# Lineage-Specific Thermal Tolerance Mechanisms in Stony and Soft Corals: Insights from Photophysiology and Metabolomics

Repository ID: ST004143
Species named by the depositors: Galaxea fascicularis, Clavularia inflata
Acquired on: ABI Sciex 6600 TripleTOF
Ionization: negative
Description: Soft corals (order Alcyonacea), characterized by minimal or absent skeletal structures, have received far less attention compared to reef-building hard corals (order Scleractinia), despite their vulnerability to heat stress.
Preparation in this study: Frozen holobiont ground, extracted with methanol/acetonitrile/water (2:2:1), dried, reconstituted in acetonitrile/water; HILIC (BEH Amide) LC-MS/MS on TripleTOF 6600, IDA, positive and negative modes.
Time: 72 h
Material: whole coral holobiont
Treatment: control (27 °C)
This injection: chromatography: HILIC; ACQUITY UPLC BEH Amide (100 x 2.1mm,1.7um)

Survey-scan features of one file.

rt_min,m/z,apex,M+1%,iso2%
1.53,278.078,1.4e6,-,-
1.53,350.205,1.3e6,-,-
1.53,447.135,1.1e6,-,-
1.53,951.572,1.0e6,-,-
1.53,179.035,8.7e5,-,-
1.53,125.097,7.7e5,-,-
1.53,621.386,7.1e5,-,-
1.54,733.380,7.3e6,-,-
1.54,200.057,6.0e6,12,-
1.54,80.965,5.8e6,-,-
1.54,153.031,4.4e6,-,-
1.54,319.067,3.3e6,-,-
1.54,285.073,3.2e6,-,-
1.54,197.082,3.1e6,-,-
1.54,629.318,3.0e6,37,-
1.54,169.087,2.8e6,-,-
1.54,151.040,2.6e6,-,-
1.54,603.251,2.0e6,46,-
1.54,380.110,1.0e6,-,-
1.54,735.386,8.1e5,-,-
1.54,160.015,6.8e5,-,-
1.55,177.041,2.9e6,-,-
1.55,629.195,1.4e6,-,-
1.55,399.104,1.1e6,-,-
1.55,609.349,9.1e5,-,-
1.55,191.046,7.8e5,-,-
1.55,260.078,7.4e5,-,-
1.56,421.273,4.2e6,25,-
1.56,138.003,3.0e6,-,-
1.56,488.315,1.9e6,-,-
1.56,474.299,1.7e6,-,-
1.56,136.015,1.2e6,-,-
1.56,255.062,8.6e5,-,-
1.56,211.134,8.6e5,-,-
1.56,180.016,7.4e5,-,-
1.56,206.004,6.9e5,-,-
1.57,137.036,3.8e6,-,-
1.57,230.067,1.3e6,-,-
1.57,426.342,1.3e6,-,-
1.57,1070.561,1.2e6,-,-
1.57,411.323,9.3e5,-,-
1.57,645.433,7.7e5,-,-
1.58,100.999,6.3e6,-,-
1.58,462.300,6.2e6,28,-
1.58,137.011,2.5e6,-,-
1.58,566.347,1.8e6,-,-
1.58,250.072,1.6e6,-,-
1.58,322.923,1.3e6,-,-
1.58,341.085,1.3e6,-,-
1.58,955.542,1.2e6,-,-
1.58,254.034,1.2e6,-,-
1.58,533.233,9.5e5,-,-
1.59,489.310,7.9e6,25,-
1.59,279.233,1.7e6,-,-
1.59,359.223,1.6e6,-,-
1.59,324.921,1.4e6,-,-
1.59,281.176,1.2e6,-,-
1.59,283.192,1.1e6,-,-
1.59,401.147,1.0e6,-,-
1.59,518.370,9.0e5,-,-
1.59,1018.538,8.3e5,-,-
1.61,255.233,8.2e6,17,-
1.61,539.290,3.5e6,38,-
1.61,339.120,1.4e6,-,-
1.61,161.011,1.3e6,-,-
1.61,935.577,1.3e6,-,-
1.61,929.527,9.8e5,-,-
1.61,991.515,9.3e5,84,-
1.61,139.051,8.0e5,-,-
1.61,990.507,7.5e5,-,-
1.62,98.025,1.0e7,-,-
1.62,301.217,3.8e6,23,-
1.62,491.322,3.1e6,26,-
1.62,534.329,2.2e6,-,-
1.62,451.320,1.7e6,-,-
1.62,551.344,1.6e6,-,-
1.62,331.106,1.0e6,-,-
1.62,319.924,8.6e5,-,-
1.62,325.202,6.7e5,-,-
1.63,552.282,1.1e7,-,-
1.63,554.297,8.8e6,27,-
1.63,273.186,6.9e6,22,-
1.63,571.313,4.7e6,37,-
1.63,545.253,4.1e6,40,-
1.63,230.103,3.5e6,-,-
1.63,547.271,2.7e6,27,32
1.63,610.324,2.4e6,-,-
1.63,408.141,2.2e6,-,-
1.63,608.308,2.1e6,-,-
1.63,572.272,2.0e6,-,-
1.63,586.433,9.7e5,-,-
1.63,406.126,9.6e5,-,-
1.63,321.921,9.1e5,-,-
1.63,573.330,9.0e5,-,-
1.63,769.603,8.9e5,-,-
1.63,958.633,8.9e5,-,-
1.63,953.528,8.8e5,-,-
1.63,413.158,8.6e5,-,-
1.63,321.171,7.5e5,-,-
1.64,509.276,1.3e7,34,-
